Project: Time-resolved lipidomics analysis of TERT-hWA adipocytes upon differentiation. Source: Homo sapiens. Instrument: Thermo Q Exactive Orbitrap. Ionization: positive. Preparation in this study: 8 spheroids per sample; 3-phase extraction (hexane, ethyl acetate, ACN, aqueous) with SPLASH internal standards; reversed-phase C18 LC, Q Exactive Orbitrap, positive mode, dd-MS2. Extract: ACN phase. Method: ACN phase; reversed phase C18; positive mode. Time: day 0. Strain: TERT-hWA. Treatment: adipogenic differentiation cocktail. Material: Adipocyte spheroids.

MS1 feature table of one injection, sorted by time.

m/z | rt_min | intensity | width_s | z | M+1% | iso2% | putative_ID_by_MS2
317.115 | 17.86 | 2.1e5 | 917 | - | - | - |
1128.318 | 17.91 | 1.8e5 | 13 | 1 | 104 | 91 |
770.852 | 19.19 | 2.0e5 | 875 | - | - | - |
634.877 | 19.37 | 4.1e5 | 942 | - | - | - |
760.823 | 19.46 | 1.9e5 | 904 | - | - | - |
705.583 | 19.64 | 1.7e5 | 21 | 1 | 43 | - |
498.902 | 20.43 | 9.2e5 | 955 | - | - | - |
351.100 | 20.43 | 2.8e5 | 944 | - | - | - |
905.757 | 20.56 | 1.7e5 | 19 | 1 | 59 | - |
900.803 | 20.61 | 1.8e5 | 19 | 1 | 61 | - |
702.864 | 20.65 | 3.0e5 | 929 | - | - | - |
566.890 | 20.74 | 6.1e5 | 950 | - | - | - |
874.787 | 20.74 | 2.4e5 | 19 | 1 | 60 | - |
879.742 | 20.74 | 2.2e5 | 19 | 1 | 59 | - |
692.836 | 21.01 | 2.6e5 | 920 | - | - | - |
430.914 | 21.09 | 1.4e6 | 963 | - | - | - |
624.848 | 21.14 | 3.5e5 | 909 | - | - | - |
556.861 | 21.36 | 4.2e5 | 955 | - | - | - |
902.818 | 21.49 | 2.8e5 | 24 | 1 | 65 | 20 | TG 54:3, C57H104O6 [M+NH4]+
907.774 | 21.49 | 2.7e5 | 24 | 1 | 72 | 27 |
876.802 | 21.62 | 2.2e5 | 21 | 1 | 59 | - |
881.758 | 21.67 | 2.2e5 | 19 | 1 | 67 | - |
515.892 | 22.38 | 1.8e5 | 920 | - | - | - |
319.225 | 24.49 | 1.8e5 | 1002 | - | - | - |
354.286 | 26.04 | 3.3e5 | 1004 | - | - | - |
314.269 | 26.48 | 2.0e5 | 1117 | - | - | - |
420.320 | 26.83 | 2.0e5 | 613 | - | - | - |
363.253 | 26.83 | 2.0e5 | 637 | - | - | - |
424.364 | 26.87 | 3.6e5 | 1199 | - | - | - |
264.254 | 26.92 | 2.4e5 | 986 | - | - | - |
548.505 | 26.96 | 3.6e6 | 489 | 1 | 38 | - | C35H66NO3+
330.009 | 27.05 | 2.9e5 | 759 | - | - | - |
393.290 | 27.05 | 2.2e5 | 238 | - | - | - |
259.191 | 27.09 | 5.3e5 | 804 | - | - | - |
550.511 | 27.14 | 2.9e5 | 470 | - | - | - |
419.316 | 27.23 | 6.0e5 | 664 | - | - | - | C26H43O4+
291.253 | 27.27 | 2.3e5 | 1082 | - | - | - |
378.249 | 27.31 | 3.9e5 | 733 | 1 | 23 | - |
294.155 | 27.31 | 2.2e5 | 823 | - | - | - |
318.191 | 27.31 | 2.1e5 | 836 | - | - | - |
314.147 | 27.36 | 6.8e5 | 813 | - | - | - |
283.263 | 27.36 | 5.0e5 | 1336 | - | - | - |
562.366 | 27.36 | 1.8e5 | 722 | - | - | - |
267.172 | 27.40 | 3.9e5 | 1191 | - | - | - |
327.078 | 27.45 | 1.2e6 | 813 | - | - | - |
371.316 | 27.45 | 7.8e5 | 797 | - | - | - | C22H43O4+
545.340 | 27.45 | 3.9e5 | 603 | - | - | - |
308.280 | 27.45 | 3.7e5 | 1250 | - | - | - |
765.578 | 27.45 | 1.7e5 | 452 | - | - | - |
391.285 | 27.49 | 9.1e6 | 767 | 1 | 26 | - |
280.163 | 27.49 | 1.3e6 | 810 | - | - | - |
331.002 | 27.49 | 9.3e5 | 788 | 1 | 11 | - |
492.406 | 27.49 | 5.4e5 | 613 | - | - | - | C30H54NO4+
271.146 | 27.49 | 4.2e5 | 685 | - | - | - |
600.469 | 27.49 | 1.7e5 | 1066 | - | - | - |
398.888 | 27.62 | 1.8e5 | 420 | - | - | - |
329.005 | 27.67 | 2.7e6 | 890 | - | - | - |
297.243 | 27.71 | 3.3e5 | 1031 | - | - | - | C18H33O3+
262.913 | 27.75 | 2.1e5 | 344 | - | - | - |
369.125 | 27.80 | 6.8e5 | 810 | 1 | 24 | - | C21H22O4P+
251.047 | 27.80 | 4.4e5 | 839 | - | - | - |
478.390 | 27.80 | 3.3e5 | 682 | 1 | 35 | - |
331.203 | 27.80 | 2.6e5 | 523 | - | - | - |
493.409 | 27.80 | 1.9e5 | 553 | - | - | - |
289.274 | 27.84 | 2.7e5 | 879 | - | - | - |
275.258 | 27.89 | 2.8e5 | 916 | 1 | 18 | - |
279.159 | 27.93 | 7.4e6 | 813 | - | - | - | C16H23O4+
304.249 | 27.93 | 7.6e5 | 635 | 1 | 17 | - |
277.129 | 27.93 | 5.7e5 | 919 | - | - | - | C12H21O7+
272.150 | 27.93 | 1.7e5 | 714 | - | - | - |
313.144 | 27.97 | 3.2e6 | 866 | - | - | - | C19H20O4 [M+H]+
284.961 | 27.97 | 1.5e6 | 529 | - | - | - | C6H12Cl3O4P [M+H]+
372.320 | 27.97 | 1.9e5 | 719 | - | - | - |
286.958 | 28.02 | 1.4e6 | 447 | - | - | - |
287.222 | 28.02 | 4.4e5 | 621 | - | - | - |
361.222 | 28.02 | 4.1e5 | 661 | - | - | - | Tributyl citrate, C18H32O7 [M+H]+
363.172 | 28.02 | 1.9e5 | 938 | - | - | - |
570.459 | 28.11 | 3.1e5 | 1007 | - | - | - | C29H64NO9+
251.000 | 28.28 | 2.1e5 | 704 | - | - | - |
403.233 | 28.28 | 1.7e5 | 754 | - | - | - |
468.390 | 28.33 | 3.5e5 | 1197 | - | - | - |
255.159 | 28.33 | 3.1e5 | 698 | - | - | - |
328.082 | 28.33 | 2.7e5 | 666 | - | - | - |
614.485 | 28.50 | 2.3e5 | 1061 | 1 | 41 | - |
399.230 | 28.55 | 2.9e5 | 813 | - | - | - |
272.186 | 28.64 | 2.3e5 | 975 | - | - | - |
330.900 | 28.77 | 1.8e5 | 375 | - | - | - |
526.432 | 28.94 | 4.6e5 | 991 | - | - | - | C27H60NO8+
475.415 | 28.94 | 1.8e5 | 441 | - | - | - |
327.008 | 29.03 | 2.9e6 | 871 | - | - | - |
764.575 | 29.21 | 2.9e5 | 465 | - | - | - |
288.956 | 29.25 | 4.8e5 | 447 | - | - | - |
271.116 | 29.30 | 2.1e5 | 794 | - | - | - |
422.327 | 29.30 | 1.8e5 | 906 | - | - | - |
414.313 | 29.34 | 1.7e5 | 481 | - | - | - |
273.185 | 29.43 | 3.3e5 | 821 | - | - | - |
267.196 | 29.47 | 3.1e5 | 978 | - | - | - |
253.180 | 29.60 | 1.8e5 | 624 | - | - | - |
269.248 | 29.78 | 1.9e5 | 868 | - | - | - |
328.012 | 29.91 | 3.1e5 | 701 | - | - | - |
255.232 | 30.09 | 2.1e5 | 943 | - | - | - |
313.193 | 30.57 | 5.6e5 | 876 | - | - | - |
329.157 | 30.62 | 1.7e5 | 882 | - | - | - |
342.869 | 30.84 | 2.2e5 | 1175 | - | - | - |
251.186 | 30.97 | 6.9e5 | 1183 | - | - | - | C12H27O5+
554.463 | 31.01 | 3.1e5 | 510 | - | - | - |
425.215 | 31.06 | 2.0e5 | 1247 | - | - | - |
437.876 | 31.10 | 1.7e5 | 1071 | - | - | - |
330.220 | 31.28 | 2.7e5 | 1269 | - | - | - |
412.854 | 31.37 | 1.8e5 | 1186 | - | - | - |
512.417 | 31.45 | 2.9e5 | 1218 | - | - | - |
556.443 | 31.50 | 2.3e5 | 1071 | 1 | 36 | - |
285.131 | 31.50 | 1.7e5 | 778 | - | - | - |
410.857 | 31.54 | 2.5e5 | 1250 | - | - | - |
327.142 | 31.54 | 2.0e5 | 772 | - | - | - |
553.460 | 31.72 | 8.0e5 | 568 | - | - | - |
350.987 | 31.76 | 2.3e5 | 890 | - | - | - |
265.217 | 31.76 | 2.0e5 | 741 | - | - | - |
383.205 | 31.85 | 7.1e5 | 1245 | - | - | - | C18H32NaO7+
546.832 | 31.85 | 1.8e5 | 267 | - | - | - |
540.448 | 31.89 | 2.3e5 | 1172 | - | - | - |
414.270 | 31.98 | 1.1e6 | 1242 | - | - | - |
269.136 | 32.07 | 2.2e5 | 866 | - | - | - |
281.173 | 32.11 | 1.8e5 | 1085 | - | - | - |
348.990 | 32.16 | 2.4e5 | 823 | - | - | - |
311.147 | 32.16 | 2.1e5 | 932 | - | - | - |
267.121 | 32.16 | 2.0e5 | 783 | - | - | - |
301.141 | 32.20 | 2.4e6 | 1069 | 1 | 19 | - |
393.299 | 32.20 | 3.4e5 | 1298 | - | - | - |
478.844 | 32.34 | 2.2e5 | 301 | - | - | - |
313.162 | 32.38 | 1.8e5 | 879 | - | - | - |
335.126 | 32.51 | 1.2e6 | 1098 | 1 | 21 | - |
272.942 | 32.51 | 4.1e5 | 407 | - | - | - |
309.204 | 32.51 | 2.5e5 | 815 | - | - | - |
262.051 | 32.51 | 1.9e5 | 330 | - | - | - |
420.885 | 32.56 | 9.7e5 | 211 | - | - | - |
352.898 | 32.56 | 8.3e5 | 280 | - | - | - |
488.873 | 32.56 | 8.0e5 | 172 | - | - | - |
340.929 | 32.56 | 5.7e5 | 402 | 1 | 15 | - |
408.917 | 32.56 | 4.0e5 | 299 | 1 | 19 | - |
447.905 | 32.56 | 3.5e5 | 193 | - | - | - |
326.378 | 32.56 | 3.3e5 | 706 | - | - | - |
379.917 | 32.56 | 3.2e5 | 243 | - | - | - |
284.910 | 32.56 | 3.2e5 | 1269 | - | - | - |
422.882 | 32.56 | 3.0e5 | 196 | - | - | - |
515.892 | 32.56 | 2.9e5 | 101 | - | - | - |
354.895 | 32.56 | 2.7e5 | 277 | - | - | - |
311.929 | 32.56 | 2.2e5 | 975 | - | - | - |
273.168 | 32.60 | 7.9e5 | 56 | 1 | 11 | - |
556.861 | 32.60 | 6.4e5 | 114 | - | - | - |
624.848 | 32.60 | 5.9e5 | 53 | - | - | - |
299.111 | 32.60 | 5.1e5 | 1037 | 1 | 14 | - |
692.835 | 32.60 | 4.6e5 | 26 | - | - | - |
255.059 | 32.60 | 4.2e5 | 1159 | - | - | - |
760.823 | 32.60 | 4.1e5 | 13 | - | - | - |
476.904 | 32.60 | 4.0e5 | 201 | 1 | 16 | - |
765.838 | 32.60 | 2.9e5 | 8 | - | - | - |
833.825 | 32.60 | 2.9e5 | 8 | 1 | 39 | - |
828.810 | 32.60 | 2.9e5 | 13 | - | - | - |
544.892 | 32.60 | 2.8e5 | 140 | - | - | - |
731.843 | 32.60 | 2.8e5 | 8 | - | - | - |
490.870 | 32.60 | 2.7e5 | 151 | - | - | - |
799.831 | 32.60 | 2.6e5 | 11 | - | - | - |
697.850 | 32.60 | 2.5e5 | 8 | - | - | - |
867.818 | 32.60 | 2.5e5 | 11 | - | - | - |
663.856 | 32.60 | 2.5e5 | 8 | - | - | - |
901.812 | 32.60 | 2.3e5 | 8 | - | - | - |
269.210 | 32.60 | 2.3e5 | 1034 | - | - | - |
896.798 | 32.60 | 2.3e5 | 13 | - | - | - |
583.880 | 32.60 | 2.3e5 | 87 | - | - | - |
612.879 | 32.60 | 2.2e5 | 79 | - | - | - |
626.845 | 32.60 | 2.1e5 | 13 | - | - | - |
558.858 | 32.60 | 2.0e5 | 135 | - | - | - |
651.867 | 32.60 | 1.9e5 | 37 | - | - | - |
680.867 | 32.60 | 1.8e5 | 24 | - | - | - |
277.910 | 32.60 | 1.7e5 | 19 | - | - | - |
964.785 | 32.60 | 1.7e5 | 13 | - | - | - |
362.927 | 32.64 | 1.8e7 | 11 | 1 | 5 | 2 |
430.914 | 32.64 | 1.7e7 | 11 | 1 | 7 | 3 |
498.902 | 32.64 | 1.2e7 | 11 | 1 | 8 | 3 |
566.889 | 32.64 | 8.9e6 | 11 | 1 | 9 | 3 |
294.939 | 32.64 | 8.7e6 | 11 | 1 | 4 | - |
634.877 | 32.64 | 7.1e6 | 11 | 1 | 10 | 4 |
702.864 | 32.64 | 6.1e6 | 11 | 1 | 11 | 4 |
770.851 | 32.64 | 4.9e6 | 11 | 1 | 13 | 3 |
838.839 | 32.64 | 3.6e6 | 11 | 1 | 13 | 4 |
906.826 | 32.64 | 2.5e6 | 11 | 1 | 16 | - |
974.814 | 32.64 | 1.8e6 | 11 | 1 | 19 | 4 |
1042.802 | 32.64 | 1.5e6 | 11 | 1 | 18 | - |
736.858 | 32.64 | 1.4e6 | 11 | 1 | 10 | - |
668.871 | 32.64 | 1.3e6 | 11 | - | - | - |
804.845 | 32.64 | 1.3e6 | 11 | - | - | - |
872.833 | 32.64 | 1.1e6 | 11 | - | - | - |
1110.789 | 32.64 | 9.5e5 | 11 | 1 | 20 | - |
940.820 | 32.64 | 8.0e5 | 11 | 1 | 16 | - |
1178.777 | 32.64 | 6.8e5 | 8 | 1 | 20 | - |
1008.808 | 32.64 | 6.3e5 | 8 | - | - | - |
514.876 | 32.64 | 5.6e5 | 13 | - | - | - |
324.217 | 32.64 | 4.5e5 | 19 | 1 | 21 | - |
1076.796 | 32.64 | 4.4e5 | 8 | - | - | - |
